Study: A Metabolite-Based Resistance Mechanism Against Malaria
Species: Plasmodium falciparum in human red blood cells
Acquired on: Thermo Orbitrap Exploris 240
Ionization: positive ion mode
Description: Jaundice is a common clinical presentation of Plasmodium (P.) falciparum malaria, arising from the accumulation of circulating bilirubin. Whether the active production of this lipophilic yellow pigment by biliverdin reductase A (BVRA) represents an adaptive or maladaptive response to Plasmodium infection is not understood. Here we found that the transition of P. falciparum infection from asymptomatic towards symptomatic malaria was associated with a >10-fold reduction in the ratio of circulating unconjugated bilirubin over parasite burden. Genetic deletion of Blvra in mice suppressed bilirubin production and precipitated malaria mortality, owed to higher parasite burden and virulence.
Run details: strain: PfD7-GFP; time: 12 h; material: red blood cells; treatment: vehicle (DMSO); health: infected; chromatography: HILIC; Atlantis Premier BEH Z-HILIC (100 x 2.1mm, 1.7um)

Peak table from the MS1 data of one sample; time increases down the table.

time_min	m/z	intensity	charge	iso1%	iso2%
11.88	141.138	1.3e5	-	-	-
11.88	158.165	1.2e5	-	-	-
11.88	797.316	1.1e5	-	-	-
11.88	118.122	9.8e4	-	-	-
11.88	212.212	9.2e4	-	-	-
11.88	799.421	8.0e4	-	-	-
11.88	328.232	7.3e4	-	-	-
11.88	364.342	6.8e4	-	-	-
11.88	334.337	6.8e4	-	-	-
11.88	89.107	6.6e4	-	-	-
11.88	526.430	6.1e4	-	-	-
11.89	137.046	3.7e5	1	9	7
11.89	482.091	2.6e5	1	16	-
11.89	797.053	9.8e4	-	-	-
11.89	138.058	7.9e4	-	-	-
11.89	432.056	7.7e4	-	-	-
11.89	350.051	6.4e4	-	-	-
11.89	893.176	5.9e4	-	-	-
11.89	799.210	5.8e4	-	-	-
11.91	890.764	1.3e5	-	-	-
11.91	232.961	1.2e5	-	-	-
11.91	797.158	1.0e5	-	-	-
11.91	841.055	9.3e4	-	-	-
11.91	88.039	6.8e4	-	-	-
11.92	194.117	4.0e5	-	-	-
11.92	375.321	1.3e5	-	-	-
11.92	273.988	1.2e5	-	-	-
11.92	351.058	7.9e4	-	-	-
11.92	620.021	6.7e4	-	-	-
11.94	619.353	2.5e5	-	-	-
11.94	205.082	1.2e5	-	-	-
11.94	438.378	6.3e4	-	-	-
11.96	799.369	6.6e4	-	-	-
11.97	336.140	2.0e5	1	17	-
11.97	249.108	1.5e5	-	-	-
12.00	619.687	1.3e5	-	-	-
12.06	504.123	1.7e5	1	17	-
12.08	175.144	3.4e5	1	9	-
12.08	258.002	1.6e5	-	-	-
12.08	217.104	7.3e4	-	-	-
12.08	211.004	6.8e4	-	-	-
12.08	364.057	5.8e4	-	-	-
12.09	178.058	4.1e5	1	5	-
12.09	194.117	3.6e5	-	-	-
12.09	200.040	1.0e5	-	-	-
12.09	206.025	7.4e4	-	-	-
12.09	240.029	6.1e4	-	-	-
12.11	254.993	4.9e5	1	7	-
12.11	110.071	4.7e5	1	7	-
12.11	157.074	1.5e5	-	-	-
12.11	274.103	1.2e5	-	-	-
12.11	161.093	8.0e4	-	-	-
12.11	194.032	6.2e4	-	-	-
12.12	115.088	1.8e5	-	-	-
12.12	111.055	1.2e5	-	-	-
12.12	261.013	7.2e4	-	-	-
12.14	490.250	2.7e5	1	19	-
12.14	797.317	1.4e5	-	-	-
12.14	156.073	1.0e5	-	-	-
12.14	189.154	1.0e5	-	-	-
12.16	619.018	2.6e5	-	-	-
12.16	73.791	9.5e4	-	-	-
12.16	189.153	8.2e4	-	-	-
12.20	130.086	2.7e5	-	-	-
12.20	191.066	8.1e4	-	-	-
12.22	890.941	1.6e5	-	-	-
12.22	84.081	6.9e4	-	-	-
12.23	73.791	5.5e5	-	-	-
12.23	194.117	3.6e5	-	-	-
12.23	574.094	1.5e5	-	-	-
12.25	83.060	2.0e5	-	-	-
12.25	189.154	1.9e5	-	-	-
12.25	843.722	9.1e4	-	-	-
12.25	344.227	7.6e4	-	-	-
12.25	838.939	5.7e4	-	-	-
12.26	664.145	1.3e5	-	-	-
12.26	757.201	1.0e5	-	-	-
12.26	757.502	9.9e4	-	-	-
12.26	840.499	8.6e4	-	-	-
12.26	172.071	7.1e4	-	-	-
12.26	73.790	6.9e4	-	-	-
12.26	890.410	6.9e4	-	-	-
12.26	794.946	6.0e4	-	-	-
12.26	186.221	6.0e4	-	-	-
12.28	757.152	1.5e5	-	-	-
12.28	256.175	1.2e5	-	-	-
12.28	757.101	1.0e5	-	-	-
12.28	799.317	1.0e5	-	-	-
12.28	852.473	9.6e4	-	-	-
12.28	843.555	7.9e4	-	-	-
12.28	800.102	6.7e4	-	-	-
12.28	482.404	5.9e4	-	-	-
12.30	797.211	2.0e5	-	-	-
12.30	383.149	1.6e5	-	-	-
12.30	764.040	1.6e5	1	29	-
12.30	757.301	1.4e5	-	-	-
12.30	375.198	1.3e5	-	-	-
12.30	757.351	1.2e5	-	-	-
12.30	796.789	1.2e5	-	-	-
12.30	840.666	1.1e5	-	-	-
12.30	656.882	1.1e5	-	-	-
12.30	168.069	8.7e4	-	-	-
12.30	797.422	8.5e4	-	-	-
12.30	841.723	8.3e4	1	42	-
12.30	759.499	8.3e4	-	-	-
12.30	878.061	8.1e4	-	-	-
12.30	846.886	7.3e4	-	-	-
12.30	893.057	7.0e4	-	-	-
12.30	720.035	6.7e4	-	-	-
12.30	542.068	6.4e4	-	-	-
12.31	332.561	4.0e5	-	-	-
12.31	184.073	3.8e5	-	-	-
12.31	239.106	3.4e5	-	-	-
12.31	73.903	3.1e5	-	-	-
12.31	335.063	2.5e5	-	-	-
12.31	170.117	1.6e5	-	-	-
12.31	757.250	1.6e5	-	-	-
12.31	702.072	1.5e5	1	38	-
12.31	425.196	1.4e5	-	-	-
12.31	188.128	1.3e5	-	-	-
12.31	292.058	1.3e5	-	-	-
12.31	657.373	1.2e5	2	85	-
12.31	797.369	1.2e5	-	-	-
12.31	763.032	9.5e4	-	-	-
12.31	147.076	6.9e4	-	-	-
12.31	166.030	5.9e4	-	-	-
12.33	306.129	2.5e5	-	-	-
12.33	683.088	1.4e5	2	56	-
12.33	841.667	1.4e5	1	29	-
12.33	247.093	1.3e5	-	-	-
12.33	890.469	1.2e5	-	-	-
12.33	757.401	1.2e5	-	-	-
12.33	891.118	1.1e5	1	53	-
12.33	759.301	1.1e5	-	-	-
12.33	840.444	8.8e4	-	-	-
12.33	852.640	8.6e4	-	-	-
12.33	799.211	8.2e4	-	-	-
12.33	690.570	7.8e4	-	-	-
12.33	896.524	6.9e4	-	-	-
12.33	839.052	6.9e4	-	-	-
12.34	840.388	1.0e5	-	-	-
12.34	889.820	8.8e4	-	-	-
12.34	124.052	7.7e4	-	-	-
12.34	797.475	6.0e4	-	-	-
12.34	309.227	5.8e4	-	-	-
12.36	136.062	1.8e5	-	-	-
12.36	298.150	1.1e5	-	-	-
12.36	263.052	8.6e4	-	-	-
12.37	796.895	2.0e5	-	-	-
12.37	841.612	1.8e5	-	-	-
12.37	234.087	1.1e5	-	-	-
12.37	796.842	1.1e5	-	-	-
12.37	708.079	9.2e4	-	-	-
12.37	621.855	8.2e4	-	-	-
12.39	586.337	5.0e5	2	66	-
12.39	522.202	1.5e5	-	-	-
12.39	205.154	1.3e5	-	-	-
12.39	253.082	1.3e5	-	-	-
12.39	190.979	6.8e4	-	-	-
12.40	300.201	1.1e5	-	-	-
12.40	796.315	5.8e4	-	-	-
12.42	799.840	5.9e4	-	-	-
12.44	278.080	4.2e5	1	10	-
12.44	840.944	5.7e4	-	-	-
12.48	890.351	8.1e4	1	47	-
12.48	371.036	6.1e4	-	-	-
12.50	840.499	6.0e4	-	-	-
12.53	891.177	7.7e4	-	-	-
12.58	274.103	1.5e5	-	-	-
12.59	194.117	3.5e5	-	-	-
12.59	130.159	3.0e5	-	-	-
12.59	272.171	6.3e4	-	-	-
12.65	103.123	8.0e4	-	-	-
12.67	167.012	4.0e5	-	-	-
12.67	276.119	1.8e5	1	13	-
12.70	191.066	9.2e4	-	-	-
12.73	194.117	3.5e5	-	-	-
12.73	725.400	6.6e4	2	72	-
12.78	759.452	1.1e5	-	-	-
12.79	213.090	1.3e5	-	-	-
12.81	243.157	1.2e5	2	25	-
12.81	893.235	7.2e4	-	-	-
12.81	842.610	7.0e4	-	-	-
12.82	799.422	6.9e4	-	-	-
12.82	799.999	5.8e4	-	-	-
12.84	888.115	7.5e4	-	-	-
12.86	796.948	2.6e5	-	-	-
12.86	757.451	1.1e5	-	-	-
12.86	757.201	1.1e5	-	-	-
12.86	723.192	7.8e4	-	-	-
12.86	799.474	7.3e4	-	-	-
12.86	843.778	6.5e4	-	-	-
12.86	164.008	5.8e4	-	-	-
12.87	893.117	5.9e4	-	-	-
12.89	796.896	2.0e5	-	-	-
12.89	799.263	9.8e4	-	-	-
12.89	219.134	9.6e4	-	-	-
12.89	840.387	6.6e4	-	-	-
12.90	129.138	1.0e5	-	-	-
12.90	757.101	8.7e4	-	-	-
12.90	796.843	8.6e4	-	-	-
12.90	843.722	8.4e4	-	-	-
12.90	721.288	6.0e4	-	-	-
12.90	838.998	5.9e4	-	-	-
12.93	759.351	6.7e4	-	-	-
12.93	893.352	6.4e4	-	-	-
12.93	843.331	6.1e4	2	136	-
12.95	896.644	9.7e4	-	-	-
12.95	799.052	8.2e4	-	-	-
12.96	614.346	1.7e5	3	93	-
12.96	374.301	1.1e5	-	-	-
12.96	843.556	9.5e4	-	-	-
12.96	757.502	7.5e4	-	-	-
12.98	841.612	2.4e5	-	-	-
12.98	298.096	1.3e5	-	-	-
12.98	721.383	8.1e4	-	-	-
12.99	495.101	1.9e5	-	-	-
12.99	324.059	1.1e5	-	-	-
12.99	260.053	9.8e4	-	-	-
12.99	393.338	6.7e4	-	-	-
13.01	70.065	3.1e5	-	-	-
13.01	114.055	1.3e5	-	-	-
13.01	344.065	1.2e5	-	-	-
13.01	74.098	1.1e5	-	-	-
13.01	846.997	1.1e5	-	-	-
13.01	840.277	8.1e4	-	-	-
13.01	759.502	7.9e4	-	-	-
13.01	840.944	7.2e4	-	-	-
13.01	898.997	6.1e4	-	-	-
13.01	461.271	5.9e4	-	-	-
13.03	891.176	1.1e5	-	-	-
13.04	890.824	5.5e5	-	-	-
13.04	305.303	2.1e5	-	-	-
13.04	797.527	1.2e5	-	-	-
13.04	852.139	1.2e5	-	-	-
13.04	647.231	1.2e5	-	-	-
13.04	796.789	8.7e4	-	-	-
13.04	80.049	5.7e4	-	-	-
13.06	175.125	2.7e5	-	-	-
13.06	890.410	1.9e5	-	-	-
13.06	757.401	1.2e5	-	-	-
13.06	843.779	1.2e5	-	-	-
13.06	757.552	1.1e5	-	-	-
13.06	896.350	1.1e5	-	-	-
13.06	843.499	1.1e5	-	-	-
13.06	779.517	9.9e4	-	-	-
13.06	759.451	9.2e4	-	-	-
13.06	615.349	7.0e4	-	-	-
13.06	798.263	6.8e4	-	-	-
13.06	424.363	6.3e4	-	-	-
13.06	329.015	6.1e4	-	-	-
13.07	890.647	4.2e5	-	-	-
13.07	797.212	3.4e5	-	-	-
13.07	757.150	2.0e5	-	-	-
13.07	799.422	1.8e5	-	-	-
13.07	896.411	1.7e5	-	-	-
13.07	839.610	1.3e5	-	-	-
13.07	843.611	1.3e5	-	-	-
13.07	799.158	1.2e5	-	-	-
13.07	889.822	9.9e4	-	-	-
13.07	851.972	8.6e4	3	144	-
13.07	890.116	7.2e4	-	-	-
13.07	858.225	6.9e4	-	-	-
13.07	371.212	6.9e4	-	-	-
13.07	852.385	6.6e4	-	-	-
13.09	158.092	5.0e5	-	-	-
13.09	757.351	3.8e5	-	-	-
13.09	157.108	3.1e5	-	-	-
13.09	890.470	3.1e5	-	-	-
13.09	180.135	3.0e5	-	-	-
13.09	447.207	2.4e5	-	-	-
13.09	567.165	1.6e5	-	-	-
13.09	896.585	1.6e5	-	-	-
13.09	90.091	1.3e5	-	-	-
13.09	721.143	1.3e5	-	-	-
13.09	843.890	1.3e5	-	-	-
13.09	246.181	1.1e5	-	-	-
13.09	182.136	1.1e5	-	-	-
13.09	213.074	1.1e5	-	-	-
13.09	97.076	1.0e5	-	-	-
13.09	796.209	1.0e5	-	-	-
13.09	889.883	9.4e4	-	-	-
13.09	621.318	9.2e4	-	-	-
13.09	469.189	9.2e4	-	-	-
13.09	292.198	9.0e4	-	-	-
13.09	104.070	7.8e4	-	-	-
13.09	69.045	7.4e4	-	-	-
13.09	893.294	7.2e4	-	-	-
13.09	796.316	7.2e4	-	-	-
13.09	892.998	7.1e4	-	-	-
13.09	796.106	6.9e4	-	-	-
13.09	843.387	6.8e4	3	185	-
13.09	273.138	6.8e4	-	-	-
13.09	545.184	6.7e4	-	-	-
13.09	891.587	6.3e4	-	-	-
13.09	896.173	5.8e4	-	-	-
13.10	130.097	4.7e5	-	-	-
13.10	197.101	4.3e5	-	-	-
13.10	891.000	3.0e5	-	-	-
13.10	112.087	1.9e5	-	-	-
13.10	796.842	1.7e5	-	-	-
13.10	797.476	1.3e5	-	-	-
13.10	846.831	1.1e5	-	-	-
13.10	846.721	1.1e5	-	-	-
13.10	891.939	1.0e5	-	-	-
13.10	852.473	9.9e4	-	-	-
13.10	857.268	8.6e4	2	88	-
13.10	896.822	7.6e4	-	-	-
13.10	840.334	6.6e4	-	-	-
13.10	794.735	6.4e4	-	-	-
13.12	295.077	3.1e5	-	-	-
13.12	891.059	2.7e5	-	-	-
13.12	129.113	2.0e5	-	-	-
13.12	188.175	1.9e5	-	-	-
13.12	375.223	1.3e5	-	-	-
13.12	757.100	1.1e5	2	86	-
13.12	846.888	1.1e5	-	-	-
13.12	846.999	1.1e5	-	-	-
13.12	355.250	8.9e4	-	-	-
13.12	840.444	8.1e4	-	-	-
13.12	506.996	7.9e4	-	-	-
13.12	838.832	7.7e4	-	-	-
13.12	261.131	7.6e4	-	-	-
13.12	896.233	7.5e4	-	-	-
13.12	188.115	7.4e4	-	-	-
13.12	604.972	7.3e4	-	-	-
13.12	338.119	7.0e4	-	-	-
13.13	843.835	1.5e5	-	-	-
13.13	857.468	1.1e5	-	-	-
13.13	759.300	7.2e4	-	-	-
13.15	127.098	2.1e5	-	-	-
13.15	896.528	1.7e5	-	-	-
13.15	797.423	1.1e5	-	-	-
13.15	896.704	1.1e5	-	-	-
13.15	188.957	9.7e4	-	-	-
13.15	757.500	7.4e4	-	-	-
13.15	510.159	6.2e4	-	-	-
13.16	889.705	1.0e5	-	-	-
13.16	842.442	6.0e4	-	-	-
13.18	190.957	8.8e4	-	-	-
13.18	236.957	7.0e4	-	-	-
13.18	838.053	5.9e4	-	-	-
13.19	164.008	6.7e4	-	-	-
13.21	430.861	1.6e5	-	-	-
13.21	249.071	1.2e5	-	-	-
13.21	332.884	8.0e4	-	-	-
13.21	275.934	7.9e4	-	-	-
13.21	373.911	7.3e4	-	-	-
13.21	262.907	6.0e4	-	-	-
13.23	248.087	7.7e4	-	-	-
13.24	194.117	4.2e5	-	-	-
13.24	308.064	1.9e5	-	-	-
13.24	112.050	6.8e4	-	-	-
13.27	218.984	1.0e5	-	-	-
13.27	888.115	6.1e4	-	-	-
13.30	337.051	1.7e5	-	-	-
13.30	358.208	7.6e4	-	-	-
13.32	757.201	2.2e5	-	-	-
13.32	375.321	1.7e5	-	-	-
13.32	358.029	9.3e4	-	-	-
13.32	893.353	6.9e4	-	-	-
13.35	89.097	9.8e4	-	-	-
13.35	843.554	8.3e4	-	-	-
13.37	896.410	1.0e5	-	-	-
13.37	779.609	7.1e4	-	-	-
13.38	169.094	1.7e5	-	-	-
13.38	896.704	1.4e5	-	-	-
13.38	797.475	1.2e5	-	-	-
13.38	889.941	1.0e5	-	-	-
13.38	482.153	9.5e4	-	-	-
13.38	485.198	8.4e4	-	-	-
13.38	794.893	7.6e4	-	-	-
13.38	721.096	7.6e4	-	-	-
13.38	797.579	6.8e4	-	-	-
13.38	888.233	6.1e4	-	-	-
13.38	849.109	6.0e4	-	-	-
13.38	799.841	5.8e4	-	-	-
13.40	129.102	1.5e5	-	-	-
13.40	136.106	1.2e5	-	-	-
13.40	896.290	1.0e5	-	-	-
13.40	148.110	1.0e5	-	-	-
13.40	779.699	9.6e4	-	-	-
13.40	779.426	7.1e4	-	-	-
13.40	587.148	6.9e4	-	-	-
13.40	844.607	6.6e4	-	-	-
13.41	156.076	1.4e5	-	-	-
13.41	846.944	1.2e5	-	-	-
13.41	896.468	1.0e5	-	-	-
13.41	838.776	7.2e4	-	-	-
13.41	152.129	6.9e4	-	-	-
13.41	293.218	6.7e4	-	-	-
13.41	893.057	6.5e4	-	-	-
13.41	802.315	6.2e4	-	-	-
13.41	837.998	6.0e4	-	-	-
13.41	161.128	5.9e4	-	-	-
13.41	857.167	5.8e4	-	-	-
13.41	381.013	5.7e4	-	-	-
13.43	147.108	1.0e5	-	-	-
13.43	896.350	8.3e4	-	-	-
13.43	890.292	6.1e4	-	-	-
